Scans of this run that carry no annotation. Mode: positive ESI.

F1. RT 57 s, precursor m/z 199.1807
69.0710; 11.5,
72.0457; 2.1,
74.0975; 100.0,
83.0868; 1.5,
100.0767; 29.8,
111.1177; 17.6,
199.1815; 83.3

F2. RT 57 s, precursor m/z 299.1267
53.0524; 4.1,
116.1230; 5.4,
126.8872; 6.0,
130.9393; 51.4,
153.0143; 8.5,
187.0020; 100.0,
191.8398; 6.1,
243.0652; 23.8,
285.2243; 6.6

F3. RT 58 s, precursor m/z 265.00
89.9767; 4.6,
223.9780; 48.4,
241.9885; 100.0,
256.0038; 29.3

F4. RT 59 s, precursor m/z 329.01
98.9851; 100.0,
174.9928; 29.2,
176.9900; 17.0,
252.9980; 5.6

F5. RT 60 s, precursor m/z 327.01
82.8760; 2.5,
98.9851; 100.0,
174.9928; 43.0,
251.0014; 17.4,
281.9253; 3.2

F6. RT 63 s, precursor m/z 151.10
58.0664; 50.6,
59.0741; 58.2,
89.0607; 100.0

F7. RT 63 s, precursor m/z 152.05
58.0663; 18.8,
59.0741; 18.6,
89.0606; 5.0,
94.0640; 2.9,
152.0479; 100.0

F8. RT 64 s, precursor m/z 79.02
61.0118; 22.8,
62.0196; 2.4,
62.9913; 1.5,
63.9989; 70.3,
73.1894; 1.1,
79.0223; 100.0

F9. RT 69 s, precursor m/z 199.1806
60.9820; 1.2,
62.0379; 1.3,
69.0711; 16.8,
72.0454; 1.7,
74.0975; 100.0,
83.0865; 2.8,
100.0767; 32.1,
111.1177; 15.6,
112.1216; 1.5,
175.9857; 2.5,
199.1814; 70.3

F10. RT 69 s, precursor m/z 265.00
72.9772; 4.4,
74.0727; 4.0,
88.0945; 4.1,
178.8667; 4.7,
223.9778; 55.3,
240.1390; 4.6,
241.9884; 100.0,
256.0048; 42.2

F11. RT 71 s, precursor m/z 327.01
72.0394; 2.6,
95.8917; 3.3,
98.9851; 100.0,
107.0499; 5.6,
174.9931; 42.7,
204.9152; 3.4,
251.0005; 14.3,
309.1527; 7.2

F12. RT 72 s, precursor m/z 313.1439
91.0552; 100.0,
149.0239; 44.1,
194.9521; 5.3,
275.8755; 6.2,
295.1370; 19.8

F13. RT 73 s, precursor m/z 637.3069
57.0710; 11.6,
83.0501; 2.1,
147.1180; 8.5,
239.0498; 3.0,
337.0255; 26.8,
393.0885; 28.4,
442.2232; 1.7,
469.1202; 8.8,
525.1822; 43.0,
526.1821; 2.3,
581.2457; 96.0,
582.2521; 15.5,
621.3076; 1.9,
637.3077; 100.0

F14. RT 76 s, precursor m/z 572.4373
57.0710; 23.6,
71.0866; 34.3,
73.0658; 7.0,
83.0865; 8.6,
85.1021; 40.5,
89.0606; 100.0,
99.1177; 7.2,
117.0918; 7.3,
133.0865; 71.4,
141.1643; 7.4,
177.1129; 23.3,
221.1395; 6.5,
555.4131; 16.2,
572.4392; 51.8

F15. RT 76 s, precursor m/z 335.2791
57.0711; 32.3,
71.0866; 50.1,
83.0865; 7.0,
85.1022; 55.4,
89.0607; 100.0,
99.1178; 6.2,
107.0711; 7.4,
133.0866; 55.3,
141.1642; 4.3,
151.0971; 7.7,
177.1130; 15.1,
195.1236; 81.2,
196.1268; 4.2,
335.2806; 49.1

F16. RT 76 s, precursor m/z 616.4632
57.0710; 23.2,
71.0866; 32.3,
73.0659; 7.7,
83.0865; 7.7,
85.1021; 43.0,
87.0450; 7.8,
89.0607; 100.0,
117.0917; 9.5,
133.0866; 74.9,
177.1129; 27.2,
221.1391; 7.0,
229.2173; 7.8,
599.4391; 14.9,
616.4656; 61.1

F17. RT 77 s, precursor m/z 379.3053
57.0710; 29.4,
71.0866; 41.9,
83.0866; 9.0,
85.1022; 48.4,
89.0607; 100.0,
99.1176; 6.0,
133.0866; 73.1,
141.1642; 6.1,
151.0973; 5.9,
177.1130; 15.3,
195.1233; 4.9,
239.1499; 48.1,
346.9746; 5.7,
379.3071; 50.0

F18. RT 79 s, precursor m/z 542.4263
57.0710; 29.3,
71.0866; 26.0,
85.1021; 39.9,
89.0607; 100.0,
97.1022; 7.6,
99.1177; 8.1,
133.0865; 83.7,
155.1438; 13.4,
177.1128; 29.1,
199.1701; 34.6,
221.1389; 7.2,
371.2295; 11.5,
525.4048; 34.5,
542.4324; 77.9

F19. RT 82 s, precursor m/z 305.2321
57.0710; 71.6,
71.0866; 100.0,
85.1022; 91.3,
87.0450; 47.2,
89.0607; 53.0,
103.0399; 97.6,
103.0763; 60.5,
107.0711; 33.9,
119.0711; 67.4,
137.1331; 56.3,
147.0658; 27.7,
151.0972; 40.8,
155.1437; 43.4,
165.0766; 25.0

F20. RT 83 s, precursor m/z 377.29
55.0554; 7.3,
57.0710; 20.5,
69.0710; 14.4,
81.0709; 9.1,
83.0865; 100.0,
87.0450; 5.4,
89.0607; 86.8,
97.1021; 21.7,
133.0866; 79.8,
139.1490; 4.6,
151.0972; 4.4,
177.1131; 12.2,
239.1499; 55.0,
377.2912; 10.1

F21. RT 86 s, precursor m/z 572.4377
57.0711; 21.9,
71.0866; 37.2,
73.0659; 6.7,
83.0866; 8.7,
85.1022; 43.0,
87.0452; 6.8,
89.0607; 100.0,
117.0918; 8.3,
133.0866; 68.1,
141.1645; 6.5,
177.1131; 21.8,
273.2442; 5.8,
555.4131; 16.6,
572.4400; 48.3

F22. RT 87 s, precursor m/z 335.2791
57.0711; 34.5,
71.0866; 54.1,
83.0865; 10.6,
85.1022; 59.0,
89.0607; 100.0,
99.1177; 4.9,
107.0712; 7.8,
133.0866; 61.1,
141.1646; 4.3,
151.0971; 9.6,
177.1129; 17.2,
195.1236; 81.3,
196.1264; 4.2,
335.2804; 53.7

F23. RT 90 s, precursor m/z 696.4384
73.0658; 2.3,
87.0450; 15.3,
89.0606; 100.0,
90.0637; 1.7,
117.0917; 2.1,
131.0709; 6.1,
133.0865; 70.8,
134.0898; 1.8,
175.0970; 3.5,
177.1129; 22.0,
221.1395; 4.0,
309.1931; 1.4,
679.4133; 5.9,
696.4402; 19.7

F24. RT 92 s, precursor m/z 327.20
87.0450; 2.6,
89.0607; 100.0,
90.0639; 2.1,
107.0713; 1.0,
131.0709; 1.2,
133.0866; 87.4,
134.0899; 3.8,
177.1129; 24.6,
195.1239; 1.2,
221.1395; 3.5,
239.1499; 3.7,
283.1761; 4.4,
327.2026; 35.2

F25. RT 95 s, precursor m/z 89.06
70.0663; 40.7,
71.0694; 2.8,
72.0455; 20.2,
89.0607; 100.0

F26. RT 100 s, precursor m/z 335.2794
57.0711; 32.6,
71.0866; 53.7,
83.0865; 6.8,
85.1022; 63.1,
89.0607; 100.0,
90.0637; 4.4,
99.1177; 5.4,
107.0708; 9.1,
133.0865; 58.9,
141.1644; 4.5,
151.0973; 5.9,
177.1129; 17.1,
195.1236; 80.8,
335.2799; 60.4

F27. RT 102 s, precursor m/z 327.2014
87.0451; 3.0,
89.0607; 100.0,
90.0641; 1.6,
98.9851; 12.6,
99.0449; 5.2,
133.0866; 79.6,
134.0899; 2.3,
174.9931; 5.5,
177.1130; 19.7,
221.1388; 3.9,
239.1498; 4.4,
251.0005; 2.2,
283.1765; 6.2,
327.2029; 31.8

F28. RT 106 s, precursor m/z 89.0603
70.0663; 100.0,
71.0696; 7.1,
72.0455; 71.6,
72.0819; 11.7,
89.0607; 37.1

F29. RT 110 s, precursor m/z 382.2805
69.0709; 5.4,
89.0607; 16.2,
133.0864; 8.9,
135.1176; 7.5,
153.1280; 29.3,
171.1385; 4.5,
195.1237; 13.4,
197.1546; 37.4,
215.1651; 5.5,
259.1909; 9.0,
347.2443; 100.0,
348.2488; 10.6,
365.2545; 36.7,
366.2589; 4.4

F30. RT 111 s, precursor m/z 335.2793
57.0711; 39.8,
71.0866; 50.6,
83.0866; 6.8,
85.1022; 59.2,
89.0607; 100.0,
99.1176; 7.6,
107.0709; 8.8,
133.0865; 67.5,
151.0967; 6.0,
177.1126; 18.9,
195.1235; 81.8,
196.1278; 2.2,
317.2353; 2.5,
335.2800; 51.3

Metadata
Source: Mycobacterium_sp
Acquired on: Q Exactive
Preparation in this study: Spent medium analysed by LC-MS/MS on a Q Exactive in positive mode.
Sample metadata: strain: URHB0044; material: spent medium; treatment: bacterial isolate incubation in plant exudates; method: Q Exactive, positive mode, LC-MS/MS
Project: Avena isolates exudates uptake
